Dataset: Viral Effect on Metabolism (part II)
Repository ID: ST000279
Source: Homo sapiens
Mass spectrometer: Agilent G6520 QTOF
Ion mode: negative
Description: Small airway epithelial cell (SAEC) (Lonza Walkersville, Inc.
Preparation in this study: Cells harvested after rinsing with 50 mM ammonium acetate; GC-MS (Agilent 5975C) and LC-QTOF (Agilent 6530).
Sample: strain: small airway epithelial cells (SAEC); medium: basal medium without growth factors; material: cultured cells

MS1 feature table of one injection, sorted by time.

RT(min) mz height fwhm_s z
1.93 750.549 1.9e3 26 1
1.93 419.270 1.7e3 6 -
1.93 832.604 1.7e3 7 -
1.93 423.308 1.6e3 7 -
1.93 273.240 1.4e3 15 -
1.93 309.258 1.3e3 7 -
1.95 476.334 4.1e3 9 -
1.95 802.585 3.1e3 15 -
1.95 490.877 2.9e3 18 -
1.95 240.061 2.9e3 13 -
1.95 508.472 2.7e3 20 1
1.95 780.568 2.6e3 26 -
1.95 759.565 2.3e3 16 1
1.95 390.322 2.3e3 15 -
1.95 492.873 2.3e3 19 -
1.95 60.994 2.0e3 13 -
1.95 568.492 1.6e3 17 -
1.95 782.556 1.3e3 10 -
1.96 423.110 3.8e3 19 -
1.96 445.285 2.8e3 10 -
1.96 599.531 2.4e3 16 -
1.96 91.023 2.2e3 10 -
1.96 488.887 2.0e3 18 -
1.96 653.532 2.0e3 18 -
1.96 651.517 1.8e3 19 1
1.96 758.563 1.7e3 22 -
1.96 695.314 1.6e3 11 -
1.96 620.595 1.3e3 17 -
1.96 680.582 1.3e3 14 -
1.98 648.627 3.1e3 30 1
1.98 297.048 2.6e3 11 -
1.98 594.509 2.2e3 19 -
1.98 318.903 2.1e3 19 -
1.98 415.301 2.0e3 8 -
1.98 221.157 1.7e3 6 -
1.98 241.060 1.6e3 11 -
1.98 625.502 1.6e3 18 1
1.98 672.467 1.4e3 17 -
1.98 387.308 1.4e3 10 -
1.98 610.350 1.3e3 5 -
1.98 815.553 1.3e3 12 -
2.00 597.525 3.4e3 22 -
2.00 314.078 3.1e3 8 -
2.00 253.080 2.6e3 24 -
2.00 644.596 2.0e3 25 -
2.00 313.275 1.8e3 14 -
2.00 381.071 1.6e3 8 -
2.00 834.588 1.5e3 15 -
2.00 679.553 1.5e3 17 -
2.00 267.096 1.4e3 8 -
2.00 828.582 1.3e3 22 -
2.01 426.874 3.3e3 16 -
2.01 385.072 2.3e3 25 -
2.01 432.866 2.0e3 18 -
2.01 225.028 1.5e3 6 -
2.01 308.294 1.4e3 12 -
2.01 365.099 1.4e3 17 -
2.01 279.127 1.3e3 10 -
2.01 316.116 1.3e3 24 -
2.03 401.322 3.6e3 20 -
2.03 242.177 3.0e3 21 -
2.03 616.469 2.3e3 22 -
2.03 399.311 2.2e3 20 -
2.03 329.160 2.1e3 17 -
2.03 708.646 1.9e3 20 -
2.03 316.906 1.5e3 18 -
2.03 387.304 1.3e3 14 -
2.03 240.242 1.3e3 10 -
2.03 280.929 1.2e3 16 -
2.05 123.012 3.7e3 24 -
2.05 166.048 3.3e3 21 -
2.05 727.188 2.4e3 20 1
2.05 375.308 2.3e3 18 -
2.05 699.496 1.9e3 12 -
2.05 832.587 1.7e3 13 -
2.05 403.337 1.2e3 19 -
2.06 741.182 3.0e3 19 1
2.06 280.932 1.3e3 9 -
2.06 344.324 1.3e3 13 -
2.08 503.161 3.5e3 19 -
2.08 706.631 2.6e3 22 -
2.08 265.253 2.4e3 18 -
2.08 722.183 2.4e3 17 -
2.08 233.190 1.9e3 11 -
2.08 385.169 1.8e3 23 -
2.08 181.070 1.5e3 15 -
2.08 254.221 1.4e3 34 -
2.10 366.110 2.5e3 25 -
2.10 221.161 2.0e3 7 -
2.10 388.814 1.6e3 25 -
2.10 282.929 1.5e3 16 -
2.10 381.074 1.5e3 11 -
2.10 149.045 1.5e3 8 -
2.11 373.294 3.4e3 21 -
2.11 282.252 1.9e3 33 -
2.11 211.069 1.5e3 5 -
2.11 1063.297 1.3e3 12 -
2.11 413.201 1.3e3 16 -
2.13 133.065 2.8e3 15 -
2.13 543.154 2.1e3 18 -
2.13 237.093 1.6e3 13 -
2.13 1069.304 1.5e3 14 -
2.13 439.082 1.5e3 13 -
2.13 723.182 1.5e3 17 -
2.13 707.631 1.4e3 19 -
2.13 354.854 1.4e3 46 -
2.13 115.040 1.3e3 41 -
2.15 299.118 2.6e3 17 -
2.15 225.081 2.1e3 18 -
2.15 359.164 1.7e3 6 -
2.15 279.123 1.4e3 17 -
2.15 757.156 1.3e3 16 -
2.16 239.072 4.2e3 12 -
2.16 171.101 1.5e3 26 -
2.18 148.040 2.8e3 16 -
2.18 221.158 2.2e3 5 -
2.18 212.075 1.5e3 18 -
2.18 247.170 1.5e3 10 -
2.20 399.073 3.3e3 19 -
2.20 271.085 1.7e3 15 -
2.20 267.092 1.6e3 9 -
2.20 326.111 1.6e3 11 -
2.20 352.856 1.5e3 24 -
2.21 227.108 2.2e3 10 -
2.21 269.244 2.0e3 17 -
2.21 386.817 1.7e3 24 -
2.21 365.264 1.7e3 9 -
2.21 237.091 1.5e3 15 -
2.21 415.039 1.3e3 18 -
2.23 185.153 1.4e3 72 -
2.23 144.045 1.4e3 16 -
2.23 255.378 1.2e3 7 -
2.26 715.972 3.1e3 12 -
2.26 956.973 2.5e3 13 -
2.26 727.992 2.5e3 12 -
2.26 972.602 2.0e3 9 -
2.26 279.232 2.0e3 43 -
2.26 367.355 1.9e3 13 -
2.26 730.537 1.7e3 6 -
2.26 896.015 1.7e3 10 -
2.26 311.293 1.5e3 16 -
2.26 866.005 1.4e3 17 -
2.26 693.972 1.3e3 13 -
2.26 1010.025 1.2e3 19 -
2.26 138.022 1.2e3 13 -
2.28 186.974 4.2e3 9 -
2.28 202.053 2.6e3 9 -
2.28 699.529 2.6e3 8 -
2.28 1029.610 2.2e3 11 1
2.28 1001.582 2.2e3 11 1
2.28 577.158 2.1e3 8 -
2.28 1027.597 1.6e3 11 -
2.28 635.296 1.6e3 7 -
2.28 185.026 1.3e3 7 -
2.28 271.226 1.2e3 12 -
2.30 563.142 3.6e3 8 1
2.30 984.993 3.4e3 13 -
2.30 183.010 2.0e3 15 -
2.30 682.589 1.9e3 9 -
2.30 291.100 1.9e3 12 -
2.30 132.998 1.8e3 50 -
2.30 365.110 1.6e3 8 -
2.30 230.993 1.5e3 6 -
2.30 773.577 1.4e3 11 -
2.30 539.140 1.3e3 37 -
2.30 242.219 1.3e3 8 -
2.30 156.994 1.2e3 6 -
2.31 174.956 2.1e3 9 -
2.31 461.042 2.0e3 8 -
2.31 700.553 1.8e3 7 -
2.31 220.066 1.7e3 18 -
2.31 499.147 1.6e3 12 -
2.31 605.997 1.3e3 260 -
2.33 339.200 3.4e3 10 1
2.33 399.105 3.1e3 6 -
2.33 173.957 2.2e3 11 -
2.33 115.076 2.1e3 96 -
2.33 684.600 1.8e3 7 -
2.33 383.063 1.6e3 12 -
2.33 168.968 1.5e3 7 -
2.33 208.015 1.3e3 8 -
2.33 283.030 1.2e3 12 -
2.35 253.021 3.6e3 11 -
2.35 181.071 2.3e3 13 -
2.35 271.032 1.8e3 16 -
2.35 213.185 1.3e3 37 -
2.36 882.995 3.4e3 12 -
2.36 867.003 2.3e3 12 -
2.36 337.234 2.2e3 61 -
2.36 257.237 1.7e3 15 -
2.36 228.203 1.4e3 15 -
2.36 112.986 1.4e3 19 -
2.36 1008.030 1.2e3 10 -
2.38 781.576 4.1e3 6 1
2.38 808.616 3.3e3 6 -
2.38 730.544 3.0e3 13 1
2.38 673.480 2.9e3 5 -
2.38 803.575 2.9e3 15 -
2.38 828.575 2.7e3 12 -
2.38 645.449 2.5e3 4 -
